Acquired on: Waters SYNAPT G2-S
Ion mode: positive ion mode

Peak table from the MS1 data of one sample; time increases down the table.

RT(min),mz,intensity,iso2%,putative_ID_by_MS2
1.00,209.1657,1.2e3,-,
1.06,613.1873,1.5e3,-,
1.26,663.4513,3.8e5,9,Tris(2;4-di-tert-butylphenyl)phosphate; C42H63O4P [M+H]+
1.26,721.5038,3.7e5,10,
1.26,701.4066,1.4e5,16,
1.26,607.3885,4.7e4,-,
1.26,685.4323,2.5e4,-,
1.26,109.1017,1.3e3,-,
1.34,284.2940,2.1e4,-,
1.34,399.2457,9.0e3,-,
1.34,523.3006,6.1e3,-,
1.34,256.2629,4.7e3,-,
1.34,435.2494,4.4e3,-,
1.34,445.2910,2.7e3,-,
1.34,401.2656,2.6e3,-,
1.34,459.3045,2.3e3,-,
1.34,441.3199,2.3e3,-,
1.34,343.0725,2.1e3,-,
1.34,282.2789,2.1e3,-,
1.34,503.3302,1.8e3,-,
1.34,430.2424,1.4e3,-,
1.34,705.1378,1.3e3,-,
1.40,611.3538,1.1e4,-,
1.40,567.3270,5.1e3,-,
1.40,533.3432,4.1e3,-,
1.40,489.3148,3.3e3,-,
1.40,621.3946,3.2e3,-,
1.40,649.4263,2.4e3,-,
1.40,591.3845,2.3e3,-,
1.40,547.3579,2.0e3,-,
1.40,102.0918,1.9e3,-,
1.40,665.4210,1.7e3,-,
1.40,600.4669,1.4e3,-,
1.49,441.1295,3.0e4,-,
1.49,167.9939,2.9e4,-,
1.49,265.1064,4.0e3,-,
1.49,119.0497,3.2e3,-,
1.49,169.9893,2.4e3,-,
1.55,302.2684,2.5e3,-,
1.61,388.3926,3.8e3,-,
1.61,272.2949,3.3e3,-,
1.61,723.5176,1.4e3,-,
1.69,284.3305,1.2e5,-,
1.69,415.2436,2.4e4,-,
1.69,244.2631,2.2e4,-,
1.69,311.2029,2.0e3,-,
1.69,298.3462,2.0e3,-,
1.75,286.3097,8.2e3,-,
1.75,762.2234,1.4e3,-,
1.83,258.2785,5.0e4,-,
1.83,786.5968,5.4e3,18,
1.83,599.3908,2.2e3,-,
1.83,487.5076,1.3e3,-,
1.83,214.2522,1.2e3,-,
1.89,226.1800,2.9e4,-,
1.89,230.2474,2.2e4,-,
1.89,209.1535,2.2e4,-,
1.89,409.1810,8.6e3,-,
1.89,321.1302,7.1e3,-,
1.89,541.2601,4.2e3,-,
1.89,184.1805,3.9e3,-,
1.89,395.1656,2.4e3,-,
1.89,366.1599,1.6e3,-,
1.89,325.2104,1.6e3,-,
1.89,167.1546,1.5e3,-,
1.97,203.1497,5.2e3,-,
1.97,750.5564,3.6e3,-,
1.97,308.2161,1.8e3,-,
1.97,309.2171,1.6e3,-,
1.97,129.1393,1.6e3,-,
2.03,843.6755,2.5e3,-,
2.03,845.6923,2.3e3,21,
2.03,829.6624,1.7e3,-,
2.03,817.6621,1.6e3,-,
2.09,831.6794,2.1e3,-,
2.09,841.6639,2.0e3,-,
2.09,815.6434,1.6e3,-,
2.23,664.4611,1.6e3,-,
2.31,430.3870,1.4e3,-,
2.31,368.4276,1.3e3,-,
2.37,537.1622,1.6e3,-,
2.45,842.6616,1.4e3,-,
2.51,321.1301,3.0e3,-,
2.51,701.4132,1.7e3,-,
2.56,538.1613,1.6e3,-,
2.65,230.2476,5.6e3,-,
2.70,209.1721,3.0e3,-,
2.92,687.1985,3.8e3,-,
2.92,139.9150,3.1e3,-,
2.98,612.1800,4.9e3,-,
3.04,815.6542,1.3e3,-,
3.18,610.1816,1.1e4,-,
3.26,832.6842,1.2e3,-,
3.40,611.1824,6.6e3,-,
3.40,112.8962,5.5e3,-,
3.52,114.8935,2.8e3,-,
3.52,368.4232,1.5e3,-,
3.52,803.6401,1.3e3,-,
3.60,817.6600,1.6e3,-,
3.74,537.1638,1.8e3,-,
3.88,688.1961,1.6e3,-,
4.00,142.0352,1.2e3,-,
4.08,536.1630,3.4e3,-,
4.22,453.2077,2.1e3,-,
4.42,365.1560,3.1e3,-,
4.42,497.2333,1.7e3,-,
4.47,209.1535,2.9e3,-,
4.56,409.1820,2.8e3,-,
4.56,277.1041,2.3e3,-,
4.69,459.4731,1.4e3,-,
4.95,226.1799,4.1e3,-,
5.03,845.6931,2.2e3,-,
5.09,381.2500,6.7e3,-,
5.23,541.2569,1.3e3,-,
5.31,815.6461,1.8e3,-,
5.37,402.3563,1.4e3,-,
5.51,803.6548,1.3e3,-,
5.57,409.2808,3.0e3,-,
5.65,817.6609,1.9e3,-,
5.71,375.3471,3.4e3,-,
5.71,465.3428,1.6e3,-,
5.85,844.6809,1.6e3,-,
5.85,831.6687,1.5e3,-,
5.85,762.2220,1.3e3,-,
6.18,551.3073,6.2e3,-,
6.18,613.2277,3.5e3,47,
6.18,276.1573,1.4e3,-,
6.32,750.5592,2.7e3,-,
6.32,815.6560,1.4e3,-,
6.32,818.6669,1.3e3,-,
6.38,437.3125,1.3e3,-,
6.46,843.6790,2.3e3,-,
6.46,841.6620,2.0e3,-,
6.66,361.3315,3.2e3,-,
6.66,829.6656,1.7e3,-,
6.94,222.1697,1.6e3,-,
7.08,182.1903,1.3e3,-,
7.13,111.0921,3.0e3,-,
7.13,170.1287,2.0e3,-,
7.13,781.1469,1.6e3,-,
7.13,129.1025,1.4e3,-,
7.13,789.6289,1.3e3,-,
7.13,225.1591,1.3e3,-,
7.22,178.1438,3.5e3,-,
7.22,355.0688,3.3e3,-,
7.22,252.1706,2.4e3,-,
7.22,360.1704,2.2e3,-,
7.22,323.1946,2.1e3,-,
7.22,385.2794,1.8e3,-,
7.22,188.1759,1.8e3,-,
7.22,382.2532,1.8e3,-,
7.22,174.1236,1.7e3,-,
7.22,356.0696,1.4e3,-,
7.22,261.1304,1.4e3,-,
7.22,276.1568,1.3e3,-,
7.27,284.1364,6.9e4,8,
7.27,268.1627,8.1e3,-,
7.27,225.0634,4.7e3,-,
7.27,209.0894,2.3e3,-,
7.27,762.2133,2.3e3,-,
7.27,322.2115,2.1e3,-,
7.27,204.1133,1.9e3,-,
7.27,290.2064,1.8e3,-,
7.27,229.1541,1.7e3,-,
7.27,271.2007,1.4e3,-,
7.33,835.2349,8.3e3,18,
7.33,217.1044,3.5e3,-,
7.33,272.1966,1.5e3,-,
7.42,112.1124,6.5e3,-,
7.42,779.1452,2.3e3,-,
7.42,701.4054,2.3e3,-,
7.42,116.0710,2.2e3,-,
7.42,664.4539,1.4e3,-,
7.42,731.1277,1.3e3,-,
7.47,118.0866,1.3e4,-,
7.47,256.9642,2.8e3,-,
7.47,156.0422,2.8e3,-,
7.47,298.1868,2.6e3,-,
7.47,309.2173,2.4e3,-,
7.47,146.1656,2.3e3,-,
7.47,240.9864,1.5e3,-,
7.47,397.2537,1.2e3,-,
7.47,266.1951,1.2e3,-,
7.56,246.1809,4.9e5,1,
7.56,832.2367,2.4e4,72,
7.56,100.0760,1.6e4,-,
7.56,162.1125,1.1e4,-,
7.56,189.1345,8.1e3,-,
7.56,308.2172,5.7e3,-,
7.56,194.1537,5.2e3,-,
7.56,199.1309,4.1e3,-,
7.56,203.1498,3.9e3,-,
7.56,228.1698,2.6e3,-,
7.56,281.0505,2.5e3,-,
7.56,224.1280,2.3e3,-,
7.56,117.1027,2.0e3,-,
7.56,429.2377,1.8e3,-,
7.56,412.2461,1.6e3,-,
7.56,429.0865,1.6e3,-,
7.56,297.2170,1.5e3,-,
7.56,831.6810,1.4e3,-,
7.56,731.1350,1.2e3,-,
7.62,762.2223,1.3e3,-,
7.62,172.1082,1.2e3,-,
7.70,176.1279,3.3e3,-,
7.75,721.5033,4.7e3,-,
7.75,347.3152,3.9e3,-,
7.75,179.0351,1.8e3,-,
7.81,178.1435,1.0e4,-,
7.95,722.5063,2.6e3,-,
7.95,170.1655,1.5e3,-,
8.03,156.1495,2.2e3,-,
8.09,134.1177,1.4e4,-,
8.09,330.1569,6.7e3,-,
8.09,292.2014,3.8e3,-,
8.09,275.1750,1.5e3,-,
8.09,240.9866,1.5e3,-,
8.09,120.1023,1.5e3,-,
8.17,200.1755,5.4e3,-,
8.17,129.1026,2.1e3,-,
8.17,140.0024,1.8e3,-,
8.17,458.4745,1.6e3,-,
8.23,190.1434,4.0e3,-,
8.29,256.9640,4.4e3,-,
8.29,164.1282,2.5e3,-,
8.29,245.2331,1.4e3,-,
8.37,129.1390,6.6e3,-,
8.37,176.8753,4.7e3,-,
8.37,230.1860,3.7e3,-,
8.37,160.9014,2.9e3,-,
8.37,217.1044,2.5e3,-,
8.43,112.1124,6.5e3,-,
8.43,385.2784,4.0e3,-,
8.43,171.1493,3.3e3,-,
8.43,146.1655,2.4e3,-,
8.43,243.1699,1.8e3,-,
8.51,308.2173,4.6e3,-,
8.51,139.0505,2.0e3,-,
8.57,369.1739,1.9e3,-,
8.57,151.6256,1.9e3,-,
8.57,226.1440,1.9e3,-,
8.57,203.1499,1.7e3,-,
8.57,841.6641,1.6e3,-,
8.57,382.2530,1.5e3,-,
8.57,457.2678,1.3e3,-,
8.57,121.0399,1.3e3,-,
8.57,843.6868,1.3e3,-,
8.65,815.6483,2.1e3,-,
8.65,429.2385,1.8e3,-,
8.65,285.1424,1.6e3,-,
8.71,762.2147,3.2e3,-,
8.71,252.1220,1.5e3,-,
8.71,831.6744,1.5e3,-,
8.77,832.2365,2.3e4,69,
8.77,169.1335,6.0e3,-,
8.77,836.2339,4.5e3,-,
8.77,224.1279,3.1e3,-,
8.77,409.2808,2.5e3,-,
8.77,189.1344,2.3e3,-,
8.77,831.6795,1.4e3,-,
8.85,164.0916,2.1e3,-,
8.85,829.6624,1.7e3,-,
8.85,340.2237,1.5e3,-,
8.85,148.0970,1.4e3,-,
8.85,322.2114,1.3e3,-,
8.91,194.1538,4.4e3,-,
8.91,843.6755,1.7e3,-,
8.91,845.6920,1.6e3,-,
8.99,758.2181,2.3e4,-,
8.99,835.2354,8.5e3,-,
8.99,375.2222,4.8e3,-,
8.99,455.2830,3.3e3,-,
8.99,429.0871,2.0e3,-,
8.99,817.6623,1.8e3,-,
8.99,813.6294,1.3e3,-,
9.05,354.2014,2.6e3,-,
9.05,341.0170,1.6e3,-,
9.05,325.2110,1.5e3,-,
9.05,803.6478,1.4e3,-,
9.13,357.2486,7.1e4,3,
9.13,281.0502,2.8e3,-,
9.19,760.2171,1.3e4,-,
9.19,663.4508,3.0e3,-,
9.19,423.2562,1.6e3,-,
9.19,701.4055,1.4e3,-,
9.25,308.1846,3.0e3,-,
9.25,179.1281,2.5e3,-,
9.33,187.1441,2.9e3,-,
9.33,228.1703,1.8e3,-,
9.33,841.6488,1.3e3,-,
9.39,194.1174,3.5e3,-,
9.39,395.2039,2.3e3,-,
9.39,356.0692,1.4e3,-,
9.39,688.1968,1.4e3,-,
9.47,761.2166,7.0e3,-,
9.47,279.6858,2.1e3,-,
9.47,309.2179,2.1e3,-,
9.47,229.1542,2.0e3,-,
9.47,412.2467,1.9e3,-,
9.47,297.1797,1.7e3,-,
9.47,442.7445,1.7e3,-,
9.47,133.0861,1.4e3,-,
9.61,188.1392,9.4e3,-,
9.61,143.1182,2.0e3,-,
9.67,828.2942,4.7e3,13,
9.67,751.2354,1.3e3,-,
9.73,571.8345,3.7e3,-,
9.73,837.2330,2.0e3,-,
9.73,796.9026,1.6e3,-,
9.73,550.3296,1.4e3,-,
9.81,192.1228,3.4e3,-,
9.81,160.1333,1.5e3,-,
9.95,333.0848,4.0e3,-,
9.95,173.1287,2.5e3,-,
9.95,385.1272,2.0e3,-,
10.01,381.0782,1.2e4,9,
10.01,365.1037,5.4e3,-,
10.01,321.0575,2.0e3,-,
10.01,428.2852,1.7e3,-,
10.09,304.1746,7.3e3,-,
10.15,255.1329,2.7e3,-,
10.15,327.1992,1.3e3,-,
10.21,296.0652,5.9e4,8,
10.21,104.1073,2.4e4,-,
10.21,258.1096,2.1e4,-,
10.21,236.9922,9.0e3,-,
10.21,280.0934,8.7e3,-,
10.21,191.1389,4.6e3,-,
10.21,408.2323,3.0e3,-,
10.21,221.0182,2.2e3,-,
10.30,236.1488,1.7e3,-,
10.36,588.1880,5.1e3,-,
10.36,260.1965,5.1e3,-,
10.36,474.7519,3.9e3,-,
10.36,144.1021,2.2e3,-,
10.44,824.5538,1.4e3,-,
10.50,612.1808,1.5e3,-,
10.58,536.3168,2.4e3,-,
10.58,361.3649,2.1e3,-,
10.64,276.1436,1.7e4,-,
10.64,239.1134,3.6e3,-,
10.64,262.1283,3.4e3,-,
10.64,611.1817,2.0e3,-,
10.64,252.1701,1.5e3,-,
10.70,298.1865,4.0e3,-,
10.78,369.2485,4.2e4,4,
10.78,427.2523,2.0e3,-,
10.84,627.1976,5.6e3,-,
10.84,404.2863,2.4e3,-,
10.84,296.2939,2.3e3,-,
10.84,653.3583,1.6e3,-,
10.84,508.7634,1.3e3,-,
10.84,628.1972,1.3e3,-,
10.84,241.1546,1.2e3,-,
10.92,240.2318,1.3e4,-,
10.92,279.6853,1.3e4,-,
10.92,258.1094,1.2e4,-,
10.92,273.1076,5.9e3,-,
10.92,268.2629,5.1e3,-,
10.92,291.1182,4.8e3,-,
10.92,184.0732,3.7e3,-,
10.92,225.0869,3.6e3,-,
10.92,247.0938,3.1e3,-,
10.92,309.1277,2.7e3,-,
10.92,150.1126,2.0e3,-,
10.92,297.2163,2.0e3,-,
10.92,324.3251,1.8e3,-,
10.92,762.2254,1.5e3,-,
10.92,234.0967,1.5e3,-,
10.92,812.2854,1.3e3,-,
10.98,511.2960,5.8e3,-,
10.98,226.1800,4.9e3,-,
10.98,209.1536,3.9e3,-,
10.98,297.1436,3.3e3,-,
10.98,310.2001,3.3e3,-,
10.98,343.2948,2.3e3,-,
10.98,166.1074,1.9e3,-,
10.98,145.0976,1.9e3,-,
10.98,130.0504,1.7e3,-,
10.98,110.0716,1.7e3,-,
10.98,371.3256,1.3e3,-,
11.06,116.0710,4.0e3,-,
11.06,250.1279,1.6e3,-,
11.12,261.1440,5.9e4,-,
11.12,175.1190,2.4e4,-,
11.12,550.1253,7.2e3,-,
11.12,158.0924,3.8e3,-,
11.12,381.0776,2.6e3,-,
11.12,722.5069,2.5e3,-,
11.12,130.0977,2.0e3,-,
11.18,348.0693,6.7e4,-,
11.18,136.0621,3.0e4,-,
11.18,363.0880,2.7e4,-,
11.18,146.0636,1.0e4,-,
11.18,426.0458,2.3e3,-,
11.18,508.7561,1.9e3,-,
11.27,434.7397,2.2e3,-,
11.27,432.2551,1.5e3,-,
11.33,512.7681,1.8e3,-,
11.33,347.1208,1.6e3,-,
